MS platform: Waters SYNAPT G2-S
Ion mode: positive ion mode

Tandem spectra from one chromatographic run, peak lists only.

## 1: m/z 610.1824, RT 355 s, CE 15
* 124.998 15
* 128.074 10
* 147.066 47
* 149.045 14
* 159.067 10
* 221.085 82
* 248.281 9
* 250.968 18
* 265.017 11
* 266.997 82
* 267.995 9
* 268.974 13
* 268.995 13
* 281.050 54
* 281.055 26
* 282.054 9
* 283.261 8
* 326.966 44
* 331.719 9
* 355.067 100
* 356.067 28
* 356.077 33
* 357.065 19
* 357.071 15
* 400.984 35
* 425.325 27
* 568.421 9
* 585.425 9

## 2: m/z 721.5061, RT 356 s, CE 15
* 116.081 53
* 184.070 53
* 191.107 53
* 239.238 58
* 255.233 71
* 292.264 100
* 318.938 50
* 386.273 68
* 402.768 79
* 437.198 58
* 461.517 71
* 462.317 53
* 464.328 47
* 465.235 84
* 466.239 71
* 504.722 74
* 518.224 53
* 524.948 53
* 532.127 71
* 542.772 71
* 563.346 89
* 587.408 100
* 590.340 87
* 633.431 55
* 645.374 50
* 661.266 53
* 701.382 58
* 706.474 76

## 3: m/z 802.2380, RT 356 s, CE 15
* 100.049 71
* 121.066 100
* 124.999 35
* 184.075 77
* 275.023 42
* 339.285 36
* 376.975 46
* 480.334 49
* 482.738 42
* 499.306 56
* 506.742 58
* 515.676 55
* 517.569 64
* 542.370 56
* 542.829 58
* 576.108 78
* 622.016 46
* 623.231 35
* 626.574 38
* 661.197 35
* 661.362 46
* 665.417 49
* 683.266 44
* 702.222 75
* 704.146 36
* 724.943 38
* 743.192 44
* 785.422 53

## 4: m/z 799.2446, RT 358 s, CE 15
* 121.103 53
* 184.075 68
* 223.940 56
* 251.922 53
* 285.001 66
* 304.893 57
* 320.967 69
* 341.301 79
* 364.673 71
* 411.684 57
* 416.337 100
* 419.701 58
* 426.852 61
* 427.655 85
* 497.339 66
* 511.385 55
* 535.958 68
* 571.026 95
* 574.903 77
* 581.300 58
* 600.928 81
* 614.234 63
* 629.419 64
* 665.420 57
* 671.188 57
* 723.904 75
* 742.228 55
* 787.295 55

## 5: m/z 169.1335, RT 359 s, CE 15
* 157.088 70
* 162.406 100
* 167.070 69
* 169.137 59

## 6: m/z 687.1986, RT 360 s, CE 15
* 147.064 57
* 149.047 26
* 207.033 55
* 209.025 35
* 209.035 27
* 221.082 76
* 223.076 24
* 266.994 38
* 267.005 32
* 281.051 77
* 341.014 100
* 342.012 24
* 342.018 43
* 343.012 66
* 343.019 33
* 344.008 34
* 344.018 31
* 346.020 23
* 355.070 77
* 356.066 26
* 357.069 28
* 411.315 28
* 429.098 25
* 430.087 29
* 431.086 86
* 474.249 28
* 681.533 24
* 687.200 43

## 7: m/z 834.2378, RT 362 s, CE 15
* 126.008 8
* 147.067 25
* 188.860 8
* 199.828 8
* 207.031 21
* 221.084 68
* 222.084 21
* 223.081 18
* 223.088 11
* 266.992 7
* 266.999 8
* 281.051 82
* 282.050 26
* 283.052 18
* 326.965 10
* 326.991 8
* 327.960 7
* 341.019 12
* 342.016 13
* 355.071 100
* 356.069 56
* 357.065 57
* 359.063 8
* 416.030 8
* 421.241 9
* 429.088 7
* 504.097 8
* 834.235 29

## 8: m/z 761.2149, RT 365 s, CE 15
* 147.067 30
* 149.047 12
* 184.075 14
* 207.036 14
* 221.089 17
* 223.082 16
* 225.042 13
* 267.002 17
* 268.998 11
* 281.050 100
* 282.049 45
* 283.049 37
* 285.049 12
* 300.060 13
* 328.961 25
* 329.964 26
* 341.020 45
* 342.019 28
* 343.012 24
* 344.014 15
* 356.075 13
* 357.066 26
* 417.036 12
* 431.089 11
* 433.083 13
* 504.107 15
* 505.099 20
* 761.211 18

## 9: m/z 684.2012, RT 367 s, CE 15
* 147.067 12
* 149.044 8
* 207.028 7
* 207.034 33
* 208.033 10
* 221.084 41
* 222.085 6
* 267.000 38
* 281.050 16
* 282.049 7
* 324.986 8
* 325.989 8
* 341.018 100
* 342.014 17
* 342.024 11
* 343.017 18
* 355.070 32
* 356.068 9
* 400.982 13
* 400.992 7
* 401.982 6
* 402.982 7
* 429.086 44
* 430.082 13
* 430.094 22
* 431.082 8
* 431.090 17
* 684.202 7

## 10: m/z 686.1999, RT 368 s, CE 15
* 147.065 26
* 150.045 23
* 207.030 72
* 221.084 87
* 222.084 19
* 222.089 20
* 223.077 25
* 250.967 18
* 266.996 27
* 267.001 20
* 268.004 17
* 268.998 39
* 281.049 26
* 283.046 22
* 324.986 25
* 341.018 100
* 342.016 19
* 342.023 20
* 343.018 89
* 344.021 32
* 355.065 47
* 357.063 18
* 401.990 21
* 429.092 31
* 430.087 36
* 431.085 70
* 432.082 16
* 686.197 25

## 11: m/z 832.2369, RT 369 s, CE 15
* 147.064 19
* 147.069 6
* 149.047 7
* 207.032 20
* 221.084 47
* 222.085 9
* 223.083 6
* 266.998 31
* 267.998 5
* 281.050 93
* 282.053 18
* 283.051 9
* 326.964 19
* 341.018 36
* 342.018 11
* 355.068 100
* 356.068 32
* 356.078 16
* 357.069 22
* 374.220 5
* 400.983 8
* 429.085 13
* 429.092 6
* 465.350 6
* 560.341 5
* 682.903 5
* 832.224 13
* 832.237 10

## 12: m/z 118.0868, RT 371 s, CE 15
* 100.942 100
* 118.083 9
* 118.088 43

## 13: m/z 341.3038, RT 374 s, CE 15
* 102.008 22
* 122.058 17
* 128.117 13
* 152.080 19
* 180.085 16
* 200.982 16
* 206.076 20
* 209.141 17
* 209.234 13
* 224.186 25
* 225.854 16
* 240.232 100
* 265.234 15
* 266.035 23
* 270.064 23
* 275.271 16
* 281.051 28
* 283.049 17
* 283.905 18
* 293.966 15
* 296.291 24
* 297.122 14
* 306.102 34
* 326.964 37
* 326.973 17
* 327.960 13
* 327.968 16
* 341.302 36

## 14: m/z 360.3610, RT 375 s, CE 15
* 106.072 9
* 110.105 14
* 111.080 13
* 112.994 11
* 119.058 27
* 148.158 10
* 151.109 15
* 156.088 18
* 208.025 13
* 221.044 9
* 222.188 18
* 237.137 7
* 258.233 8
* 268.301 100
* 268.760 11
* 269.224 13
* 269.299 27
* 270.955 9
* 272.194 8
* 297.815 20
* 303.158 7
* 326.990 14
* 340.029 8
* 343.011 10
* 349.403 13
* 352.062 9
* 358.727 9
* 360.364 92

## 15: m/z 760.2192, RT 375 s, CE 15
* 147.068 35
* 148.067 15
* 149.044 16
* 207.033 17
* 208.030 17
* 221.085 42
* 222.086 18
* 223.081 16
* 281.050 100
* 282.053 63
* 283.048 29
* 299.064 12
* 326.963 22
* 327.968 8
* 341.017 34
* 342.016 36
* 343.015 9
* 343.021 12
* 355.067 12
* 356.070 11
* 416.037 16
* 417.040 11
* 429.083 17
* 430.091 12
* 432.086 11
* 504.101 16
* 505.096 17
* 760.221 22

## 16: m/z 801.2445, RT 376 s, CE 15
* 155.127 53
* 184.071 74
* 212.200 60
* 224.115 70
* 247.014 65
* 277.207 53
* 291.072 100
* 296.301 56
* 303.039 53
* 321.153 60
* 367.027 63
* 374.216 49
* 440.339 65
* 504.106 65
* 579.732 63
* 591.637 88
* 597.485 84
* 620.220 58
* 643.284 72
* 646.807 65
* 685.333 72
* 685.491 67
* 700.618 88
* 732.739 56
* 747.245 56
* 764.912 74
* 767.075 51
* 775.779 51

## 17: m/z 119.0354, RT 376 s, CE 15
* 118.064 100
* 118.069 49
* 118.085 84

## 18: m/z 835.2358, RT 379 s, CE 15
* 123.964 89
* 147.066 42
* 207.033 80
* 221.085 73
* 222.084 38
* 266.996 76
* 267.019 16
* 267.999 21
* 268.994 40
* 281.051 73
* 282.052 54
* 283.044 52
* 283.054 18
* 318.717 15
* 328.966 22
* 341.019 51
* 342.020 24
* 343.019 20
* 355.067 100
* 356.068 38
* 356.077 19
* 357.063 61
* 357.072 33
* 358.064 38
* 358.080 20
* 400.985 18
* 416.033 23
* 835.229 29

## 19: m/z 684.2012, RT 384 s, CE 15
* 147.067 16
* 149.047 6
* 207.034 26
* 221.084 30
* 225.042 10
* 266.997 18
* 267.004 6
* 267.999 8
* 281.051 22
* 282.053 5
* 283.041 5
* 324.987 12
* 341.018 100
* 342.012 14
* 342.021 24
* 343.015 8
* 343.022 5
* 355.068 34
* 355.074 14
* 356.068 10
* 359.030 7
* 401.981 5
* 402.984 5
* 429.086 46
* 430.089 13
* 431.085 15
* 684.194 6
* 684.203 11

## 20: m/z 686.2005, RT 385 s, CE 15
* 147.067 49
* 149.047 17
* 207.032 16
* 209.030 19
* 221.083 75
* 222.086 17
* 223.087 16
* 266.994 23
* 268.000 36
* 268.997 21
* 281.048 25
* 281.058 37
* 283.047 23
* 295.102 18
* 325.987 22
* 326.984 15
* 327.980 21
* 341.015 34
* 341.021 30
* 342.015 100
* 343.016 56
* 355.069 30
* 357.062 22
* 357.075 18
* 359.022 26
* 430.092 60
* 431.085 52
* 686.208 37

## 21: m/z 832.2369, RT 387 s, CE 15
* 147.066 16
* 149.046 7
* 184.070 4
* 207.032 15
* 221.084 45
* 222.084 7
* 266.997 21
* 267.003 8
* 268.003 6
* 281.051 72
* 282.049 15
* 282.056 7
* 283.043 4
* 283.054 12
* 295.100 4
* 326.964 19
* 327.963 5
* 341.018 30
* 355.069 100
* 356.069 29
* 357.066 25
* 400.985 12
* 415.037 9
* 415.044 5
* 416.039 6
* 429.090 11
* 503.103 7
* 832.236 19

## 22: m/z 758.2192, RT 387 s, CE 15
* 147.065 18
* 149.046 7
* 184.075 19
* 207.033 17
* 221.078 7
* 221.084 23
* 266.997 7
* 281.050 100
* 282.053 25
* 283.048 16
* 284.048 5
* 324.984 6
* 326.965 18
* 327.965 8
* 341.016 37
* 342.012 9
* 342.021 9
* 343.011 5
* 355.068 13
* 356.070 6
* 357.064 5
* 415.035 18
* 417.031 10
* 429.086 17
* 431.084 5
* 503.103 15
* 504.108 9
* 758.216 9

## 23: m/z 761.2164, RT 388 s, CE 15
* 147.065 56
* 149.046 31
* 184.077 17
* 207.035 18
* 221.087 21
* 222.087 19
* 223.081 32
* 226.043 23
* 268.995 15
* 281.050 77
* 281.054 40
* 282.051 100
* 283.047 65
* 284.050 19
* 341.020 25
* 342.016 48
* 343.015 59
* 344.018 28
* 355.074 16
* 356.078 16
* 357.066 22
* 415.035 18
* 418.036 16
* 430.088 20
* 431.090 23
* 504.113 15
* 505.101 41
* 761.218 18

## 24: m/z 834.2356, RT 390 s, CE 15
* 147.067 23
* 149.045 8
* 207.034 15
* 221.084 60
* 222.084 25
* 223.081 9
* 265.027 7
* 266.999 26
* 268.996 13
* 281.051 79
* 282.050 41
* 283.049 24
* 326.969 7
* 341.019 19
* 342.020 14
* 343.010 8
* 355.068 100
* 355.076 26
* 356.070 100
* 357.067 48
* 358.068 19
* 359.025 9
* 415.036 12
* 416.035 8
* 417.036 9
* 431.084 7
* 454.837 7
* 834.238 25

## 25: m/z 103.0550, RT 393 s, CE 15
* 103.058 100

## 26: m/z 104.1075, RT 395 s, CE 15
* 103.057 15
* 104.108 100

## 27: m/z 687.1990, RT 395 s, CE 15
* 147.066 30
* 149.046 24
* 207.032 57
* 221.085 90
* 222.083 35
* 268.994 29
* 269.991 33
* 282.049 24
* 326.983 39
* 341.011 47
* 341.017 33
* 341.025 25
* 342.022 26
* 343.016 100
* 344.012 25
* 344.020 27
* 355.067 36
* 356.072 30
* 357.068 43
* 416.422 24
* 429.088 37
* 431.087 95
* 432.085 29
* 432.093 24
* 433.085 36
* 512.211 24
* 572.336 32
* 616.529 42

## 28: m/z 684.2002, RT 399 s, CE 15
* 147.065 18
* 207.032 40
* 208.031 5
* 221.084 45
* 266.999 36
* 267.997 11
* 268.999 6
* 281.049 30
* 282.051 8
* 283.047 5
* 324.983 5
* 324.989 9
* 341.016 100
* 342.016 25
* 343.012 28
* 344.012 6
* 355.070 51
* 356.069 13
* 400.976 7
* 400.986 11
* 401.986 5
* 429.087 49
* 430.079 9
* 430.090 15
* 431.083 6
* 431.091 5
* 475.000 5
* 684.202 15

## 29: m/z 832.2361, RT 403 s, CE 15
* 147.066 16
* 184.071 6
* 207.033 13
* 221.085 47
* 222.088 8
* 266.998 25
* 267.005 7
* 268.003 6
* 268.996 5
* 281.051 68
* 282.051 14
* 283.048 10
* 324.986 5
* 326.964 14
* 327.961 5
* 341.016 24
* 341.022 10
* 342.013 7
* 342.023 4
* 355.070 100
* 356.069 33
* 357.065 20
* 400.983 13
* 415.034 14
* 429.086 11
* 430.083 4
* 431.081 4
* 832.235 18

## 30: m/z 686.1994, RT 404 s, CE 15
* 147.065 50
* 149.063 20
* 207.033 76
* 209.031 34
* 221.085 76
* 222.085 54
* 225.041 23
* 266.998 52
* 268.998 38
* 281.049 43
* 283.053 22
* 311.132 16
* 324.980 20
* 341.017 90
* 342.018 85
* 343.016 100
* 344.016 22
* 355.070 34
* 356.076 24
* 357.064 19
* 377.182 18
* 400.979 20
* 401.981 18
* 429.087 38
* 430.092 53
* 431.084 36
* 432.089 21
* 567.245 18

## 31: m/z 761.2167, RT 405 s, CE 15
* 147.067 45
* 184.074 21
* 208.032 18
* 209.029 14
* 221.085 37
* 222.086 20
* 267.000 27
* 281.051 100
* 281.059 14
* 282.049 85
* 282.060 19
* 283.048 87
* 283.059 18
* 284.045 19
* 326.966 12
* 328.962 27
* 341.020 44
* 342.018 19
* 343.014 19
* 343.022 14
* 344.010 15
* 344.018 13
* 355.075 13
* 356.070 15
* 357.061 20
* 431.085 12
* 504.107 14
* 761.221 16

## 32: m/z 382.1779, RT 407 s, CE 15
* 100.020 1
* 125.018 7
* 126.025 32
* 127.031 9
* 127.036 2
* 145.128 1
* 157.066 3
* 166.070 1
* 170.072 5
* 171.025 1
* 172.109 1
* 185.098 100
* 186.095 2
* 186.101 11
* 186.233 1
* 187.095 3
* 188.097 3
* 200.806 2
* 249.122 2
* 251.156 1
* 252.919 2
* 264.981 1
* 268.926 2
* 307.124 3
* 324.987 2
* 337.182 1
* 338.184 2
* 338.194 3

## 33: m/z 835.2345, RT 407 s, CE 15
* 147.064 22
* 184.076 11
* 221.081 40
* 221.088 14
* 223.086 21
* 266.994 16
* 267.001 12
* 267.997 10
* 268.993 17
* 281.046 26
* 281.051 74
* 282.049 38
* 283.049 30
* 326.991 8
* 328.965 16
* 341.019 26
* 342.017 45
* 343.018 8
* 355.070 100
* 356.072 57
* 357.067 45
* 357.077 29
* 358.064 38
* 402.982 8
* 415.034 15
* 417.032 8
* 505.096 7
* 835.229 8

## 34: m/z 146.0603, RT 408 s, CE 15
* 102.044 68
* 129.188 100
* 146.063 93

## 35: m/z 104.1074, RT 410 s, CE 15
* 101.832 7
* 101.901 6
* 104.107 100

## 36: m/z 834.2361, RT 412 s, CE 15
* 147.066 25
* 184.072 9
* 207.031 26
* 221.084 44
* 223.084 14
* 267.000 26
* 267.999 24
* 268.999 18
* 281.050 67
* 282.053 16
* 283.044 7
* 283.052 7
* 326.970 9
* 328.964 8
* 331.250 7
* 341.016 31
* 342.016 14
* 343.013 8
* 343.022 8
* 355.070 100
* 356.069 60
* 357.068 46
* 357.076 11
* 400.989 8
* 431.089 10
* 504.110 7
* 834.231 12
* 834.244 16

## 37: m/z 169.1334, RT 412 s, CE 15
* 112.093 100
* 128.092 53
* 130.074 73

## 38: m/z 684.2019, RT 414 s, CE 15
* 147.064 9
* 147.069 8
* 149.045 5
* 207.032 26
* 208.032 13
* 221.084 40
* 222.087 13
* 266.998 16
* 267.009 5
* 267.996 7
* 268.006 5
* 281.049 19
* 282.053 6
* 324.986 14
* 341.016 100
* 342.020 16
* 343.015 28
* 347.895 13
* 355.067 25
* 356.069 16
* 359.030 10
* 400.984 18
* 429.088 49
* 430.083 12
* 430.094 15
* 432.081 6
* 637.773 6
* 684.200 8

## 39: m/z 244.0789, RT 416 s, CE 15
* 117.104 52
* 135.081 40
* 159.080 59
* 191.005 34
* 192.999 48
* 200.055 100
* 200.112 43

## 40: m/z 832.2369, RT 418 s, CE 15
* 147.067 18
* 184.074 10
* 207.031 14
* 207.035 8
* 221.083 53
* 222.087 9
* 266.997 22
* 267.004 8
* 268.000 5
* 281.051 78
* 282.053 11
* 283.052 6
* 285.010 5
* 326.964 17
* 327.965 9
* 339.038 6
* 341.017 28
* 343.017 7
* 355.069 100
* 356.070 32
* 356.080 6
* 357.060 5
* 357.071 11
* 400.980 8
* 401.986 5
* 415.038 18
* 832.225 10
* 832.240 11

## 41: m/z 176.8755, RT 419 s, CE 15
* 109.075 65
* 135.043 86
* 149.109 100
* 154.078 90
* 163.093 68

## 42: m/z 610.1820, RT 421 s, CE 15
* 134.011 12
* 147.064 28
* 147.068 16
* 148.070 12
* 176.873 21
* 251.971 20
* 266.996 67
* 267.006 24
* 267.248 12
* 267.992 14
* 268.000 13
* 268.993 13
* 281.050 48
* 282.055 26
* 284.040 18
* 285.010 15
* 299.058 12
* 324.991 11
* 355.071 100
* 356.069 19
* 357.072 12
* 375.199 16
* 400.980 30
* 419.683 15
* 421.772 12
* 444.305 16
* 499.237 14
* 567.941 21

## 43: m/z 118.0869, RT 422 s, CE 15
* 104.060 61
* 105.908 48
* 116.139 78
* 118.085 100
* 118.090 49

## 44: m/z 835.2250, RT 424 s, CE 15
* 147.066 40
* 221.084 17
* 222.087 22
* 256.097 17
* 267.002 32
* 268.996 43
* 281.049 58
* 281.055 22
* 282.053 19
* 283.047 55
* 319.888 18
* 327.734 19
* 328.965 19
* 341.020 18
* 342.017 27
* 343.022 40
* 355.067 100
* 356.075 64
* 357.070 55
* 359.069 26
* 401.990 18
* 402.978 19
* 415.040 27
* 430.092 20
* 524.404 18
* 528.037 21
* 817.200 23
* 835.231 25

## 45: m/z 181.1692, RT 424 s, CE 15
* 124.997 25
* 137.013 25
* 140.150 28
* 151.054 58
* 165.135 24
* 165.140 18
* 166.147 100
* 167.149 25
* 181.167 32

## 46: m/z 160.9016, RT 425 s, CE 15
* 113.069 37
* 118.089 100
* 156.044 56

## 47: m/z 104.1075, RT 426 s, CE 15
* 102.082 5
* 104.107 100

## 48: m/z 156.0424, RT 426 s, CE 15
* 102.055 88
* 115.054 100
* 142.081 58
* 150.007 54

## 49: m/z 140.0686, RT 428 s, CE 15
* 130.516 100
* 140.067 48

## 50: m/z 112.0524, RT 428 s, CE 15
* 104.508 100

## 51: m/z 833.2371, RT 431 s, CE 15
* 147.069 22
* 207.034 26
* 221.084 51
* 225.040 9
* 250.961 9
* 267.000 56
* 267.024 12
* 281.051 95
* 282.052 22
* 330.959 10
* 341.017 57
* 355.069 100
* 356.070 57
* 357.064 24
* 357.075 25
* 385.966 15
* 415.034 9
* 416.037 21
* 429.098 10
* 461.947 13
* 505.708 19
* 521.463 9
* 562.890 9
* 598.752 9
* 683.287 10
* 690.663 9
* 746.740 12
* 833.231 11
